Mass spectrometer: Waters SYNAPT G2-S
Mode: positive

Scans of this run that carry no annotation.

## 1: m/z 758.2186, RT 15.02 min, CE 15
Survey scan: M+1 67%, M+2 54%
mz,intensity
758.2161,12
503.1030,13
429.0856,15
415.0340,14
355.0680,19
343.0142,12
342.0175,13
341.0178,41
326.9672,15
324.9857,9
283.0487,17
282.0499,24
281.0504,100
266.9982,11
222.0844,8
221.0854,30
207.0321,21
147.0653,17

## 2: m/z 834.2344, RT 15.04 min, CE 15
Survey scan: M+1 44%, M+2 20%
mz,intensity
834.2415,18
834.2266,18
357.0695,37
357.0630,23
356.0721,43
356.0639,32
355.0703,88
343.0165,15
341.0178,48
283.0502,25
282.0509,46
281.0499,100
266.9991,42
223.0829,18
222.0839,19
221.0831,96
207.0322,30
149.0459,16

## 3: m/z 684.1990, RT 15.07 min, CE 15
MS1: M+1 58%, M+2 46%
mz,intensity
684.2005,13
431.0869,15
430.0865,13
429.0872,51
429.0788,14
400.9786,11
359.0287,8
355.0698,38
343.0159,22
342.0162,42
341.0172,100
324.9864,21
281.0515,29
267.0023,15
266.9968,22
221.0847,45
207.0336,31
147.0653,22

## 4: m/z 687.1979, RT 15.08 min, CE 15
mz,intensity
577.9009,23
523.4758,20
432.0897,17
431.0865,46
430.0864,26
357.0733,16
357.0649,48
356.0726,29
355.0685,19
344.0214,29
343.0140,100
342.0187,64
341.0162,51
326.9827,22
281.0497,19
268.9991,23
221.0815,33
149.0614,16

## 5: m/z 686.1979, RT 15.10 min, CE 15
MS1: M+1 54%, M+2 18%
mz,intensity
431.0864,57
429.0875,35
358.0673,24
357.0662,49
356.0695,51
355.0695,44
343.0192,40
343.0094,31
342.0164,95
341.0149,100
283.0489,35
282.0522,26
281.0490,43
266.9985,48
223.0812,26
222.0861,24
221.0851,37
207.0348,36

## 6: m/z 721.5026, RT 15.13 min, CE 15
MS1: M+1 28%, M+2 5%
mz,intensity
721.5133,59
718.4403,46
694.5939,40
687.9366,48
658.7070,52
624.7111,48
520.1248,48
511.3601,34
456.3663,46
429.3424,58
413.1891,67
389.1372,100
388.0464,38
359.2869,49
327.2300,46
281.0504,35
153.0689,42
135.1177,36

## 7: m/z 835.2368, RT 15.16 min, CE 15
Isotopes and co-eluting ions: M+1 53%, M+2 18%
mz,intensity
835.2389,25
358.0630,22
357.0779,21
357.0654,79
356.0698,59
355.0677,100
343.0138,25
341.0174,22
283.0480,43
282.0518,44
281.0497,91
268.9990,22
266.9967,22
223.0807,19
222.0837,28
221.0850,58
207.0320,25
147.0660,23

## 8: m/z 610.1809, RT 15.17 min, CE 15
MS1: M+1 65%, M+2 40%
mz,intensity
415.0403,8
400.9865,18
400.9748,10
357.0750,10
357.0634,15
356.0696,21
355.0699,100
283.0501,6
281.0500,59
268.9932,6
267.9994,13
267.7928,8
266.9980,76
265.0179,7
223.0915,6
222.0836,11
221.0844,34
147.0636,14

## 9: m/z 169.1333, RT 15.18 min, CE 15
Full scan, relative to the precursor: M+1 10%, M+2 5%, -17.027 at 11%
mz,intensity
169.1340,100
138.0585,83
115.0561,89
114.0681,83

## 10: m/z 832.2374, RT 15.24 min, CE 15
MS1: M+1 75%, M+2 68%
mz,intensity
832.2364,20
429.0875,8
415.0359,13
400.9845,8
357.0668,17
356.0699,31
355.0692,100
342.0169,8
341.0168,26
326.9644,11
283.0482,9
282.0512,16
281.0502,65
267.9987,10
266.9986,28
221.0841,41
207.0318,13
147.0659,13

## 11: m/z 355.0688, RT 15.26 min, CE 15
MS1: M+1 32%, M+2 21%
mz,intensity
355.0728,5
341.2747,6
339.9495,7
324.9847,23
281.1091,6
271.2177,5
270.2074,6
268.9956,9
268.9764,16
268.0000,12
266.9987,100
251.9718,9
251.9659,11
250.9668,65
240.9430,6
180.1394,6
178.9650,7
127.0745,6

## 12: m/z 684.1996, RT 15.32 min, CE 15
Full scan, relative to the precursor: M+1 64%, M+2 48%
mz,intensity
684.1974,11
431.0835,11
430.0942,7
430.0836,14
429.0862,50
400.9872,11
357.0647,9
355.0699,33
343.0145,14
342.0174,29
341.0167,100
324.9851,16
282.0525,9
281.0499,24
266.9983,29
221.0845,33
207.0328,39
147.0658,23

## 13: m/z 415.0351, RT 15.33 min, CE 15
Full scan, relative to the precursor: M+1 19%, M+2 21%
mz,intensity
400.9852,14
384.9512,13
366.9785,5
364.2172,4
356.2584,5
340.9842,5
329.9601,7
328.9698,5
328.9586,4
327.9663,17
326.9644,100
312.9526,9
300.1681,23
245.2230,4
201.1152,6

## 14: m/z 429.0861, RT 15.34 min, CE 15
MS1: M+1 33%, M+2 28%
mz,intensity
429.0852,18
343.0141,16
342.0233,9
342.0138,13
341.2162,14
341.0194,27
341.0133,45
327.9846,9
327.9586,9
326.9837,20
326.9684,29
325.9838,12
325.3273,17
324.9837,26
319.0545,45
177.1105,9
149.0423,28
147.0649,100

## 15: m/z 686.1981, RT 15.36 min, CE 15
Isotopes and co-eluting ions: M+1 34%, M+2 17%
mz,intensity
686.1982,22
431.0861,36
430.0852,21
429.0897,18
357.0626,19
356.0701,24
343.0149,65
342.0173,66
341.0161,100
325.9883,17
281.0472,21
266.9989,22
223.0822,20
222.0853,30
221.0835,57
207.0347,22
207.0288,21
147.0652,18

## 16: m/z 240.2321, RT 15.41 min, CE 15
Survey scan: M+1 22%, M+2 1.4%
mz,intensity
226.0777,21
224.1114,26
224.1067,81
222.8857,22
196.0762,17
194.9580,25
192.9855,29
190.9989,100
185.1064,17
180.9677,36
174.1044,24
165.0688,18
151.9977,17
147.1175,17
132.0793,17
126.0540,30
122.0597,21
110.0987,19

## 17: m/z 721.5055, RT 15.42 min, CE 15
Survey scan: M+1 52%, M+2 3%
mz,intensity
721.5131,100
707.1988,27
703.5301,31
702.3192,26
694.4672,27
661.7929,46
651.6979,59
537.4873,26
503.0968,36
468.3734,25
459.8046,36
455.9558,38
360.2416,27
306.8961,32
231.1218,43
227.2013,30
184.2042,33
147.0677,25

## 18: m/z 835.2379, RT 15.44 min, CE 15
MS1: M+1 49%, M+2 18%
mz,intensity
835.2357,31
358.0659,23
357.0662,81
356.0697,64
355.0693,100
343.0154,24
341.0171,18
283.0479,52
282.0504,39
281.0511,78
268.9965,27
267.9989,19
266.9990,35
223.0818,21
222.0836,22
221.0836,52
207.0322,20
147.0661,28

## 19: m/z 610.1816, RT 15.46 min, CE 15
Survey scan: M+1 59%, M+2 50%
mz,intensity
415.0334,12
401.9819,11
400.9810,18
357.0649,17
356.0686,19
355.0690,100
326.9631,11
282.0518,15
281.0522,20
268.9938,9
267.9983,23
266.9997,45
265.0219,13
222.0850,9
221.0840,28
149.0454,14
147.0643,11
103.1033,47

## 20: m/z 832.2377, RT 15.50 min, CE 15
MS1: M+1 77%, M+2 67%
mz,intensity
832.2380,18
503.1054,7
429.0861,10
415.0349,11
400.9847,10
357.0677,19
356.0703,31
355.0692,100
342.0178,7
341.0169,26
326.9665,10
283.0478,8
282.0517,20
281.0507,70
266.9994,31
221.0844,47
207.0327,15
147.0656,19

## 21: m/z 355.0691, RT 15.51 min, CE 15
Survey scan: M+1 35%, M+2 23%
mz,intensity
341.9924,8
341.0213,8
341.0136,18
326.9650,10
324.9855,35
285.0141,8
269.0002,27
268.9759,7
268.0010,39
266.9983,100
252.9662,13
251.9687,11
250.9702,32
250.9655,59
222.9402,8
206.9969,12
192.9798,10
178.9654,9

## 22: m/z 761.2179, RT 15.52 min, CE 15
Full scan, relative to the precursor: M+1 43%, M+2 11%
mz,intensity
761.2194,21
417.0341,36
416.0335,13
357.0711,16
343.0153,55
341.0231,14
341.0154,45
328.9594,17
284.0522,22
283.0502,62
282.0529,66
281.0512,100
266.9966,16
223.0827,24
221.0855,40
207.0306,18
149.0464,13
147.0655,39

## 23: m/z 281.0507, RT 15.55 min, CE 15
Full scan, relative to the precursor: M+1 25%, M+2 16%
mz,intensity
281.0492,39
267.0001,26
265.0184,54
250.9888,17
250.9688,65
249.9898,30
248.9892,100
222.9367,20
220.9538,15
205.0189,24
204.0016,21
203.0039,14
202.0512,30
192.9794,16
191.0006,34
179.0018,24
178.9628,49
168.1764,14

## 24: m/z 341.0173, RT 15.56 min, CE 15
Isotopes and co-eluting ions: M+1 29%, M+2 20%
mz,intensity
341.0198,13
327.9646,21
327.2353,15
326.9663,100
325.9911,21
324.9937,12
324.9854,42
298.9195,7
298.9128,7
296.9166,10
296.2900,10
295.9461,6
294.9467,6
240.2330,81
221.8465,6
203.1942,6
194.0800,7
173.1383,7

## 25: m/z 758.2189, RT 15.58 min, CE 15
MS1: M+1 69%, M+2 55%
mz,intensity
758.2170,8
504.1045,7
503.1039,13
429.0883,12
415.0351,15
356.0688,7
355.0701,17
343.0154,8
342.0165,13
341.0180,47
326.9659,15
283.0481,10
282.0515,30
281.0509,100
267.0005,11
221.0838,28
207.0323,20
147.0657,30

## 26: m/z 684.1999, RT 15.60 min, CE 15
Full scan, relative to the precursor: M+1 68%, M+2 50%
mz,intensity
684.1995,16
430.0867,25
429.0874,40
357.0674,9
356.0727,9
355.0685,32
344.0174,11
343.0161,24
342.0176,35
341.0170,100
324.9837,16
281.0506,32
266.9990,35
222.0874,9
221.0847,41
207.0322,45
149.0443,11
147.0650,28

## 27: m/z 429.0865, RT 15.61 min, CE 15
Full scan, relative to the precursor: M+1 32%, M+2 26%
mz,intensity
400.9858,15
343.0149,26
342.0214,26
341.0193,33
341.0130,28
326.9871,15
326.9653,77
325.9929,20
325.9816,10
324.9921,30
324.9788,22
311.2956,25
207.0374,10
207.0303,22
149.0636,21
149.0428,23
148.0644,19
147.0657,100

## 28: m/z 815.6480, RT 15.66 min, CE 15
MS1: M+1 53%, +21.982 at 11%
mz,intensity
815.6442,100
788.6166,12
788.5972,8
766.2287,11
712.3127,9
690.7424,9
666.3004,10
593.1277,13
575.4984,11
547.4761,12
356.0732,11
356.0640,14
355.0741,16
341.0176,12
309.2776,9
281.0485,12
221.0766,8
155.0884,10

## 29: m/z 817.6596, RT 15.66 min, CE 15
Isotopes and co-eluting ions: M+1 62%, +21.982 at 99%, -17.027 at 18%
mz,intensity
817.6660,100
815.6551,17
619.5107,13
575.4984,19
549.4958,22
549.4863,25
548.4733,18
547.4663,90
547.4559,18
535.4641,12
482.8643,14
481.3143,41
356.0644,29
356.0180,25
286.2134,16
239.2163,16
229.0400,14
121.1021,17

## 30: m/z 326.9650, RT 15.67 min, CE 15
mz,intensity
326.9632,100
296.9432,25
285.8523,28
268.9821,58
268.2651,28
237.9571,35
226.1747,26
223.1136,36
207.1384,34
187.0721,38
186.2231,42
185.2098,25
182.1220,25
181.1294,25
155.0632,33
152.0670,45
138.0288,30
108.0803,29
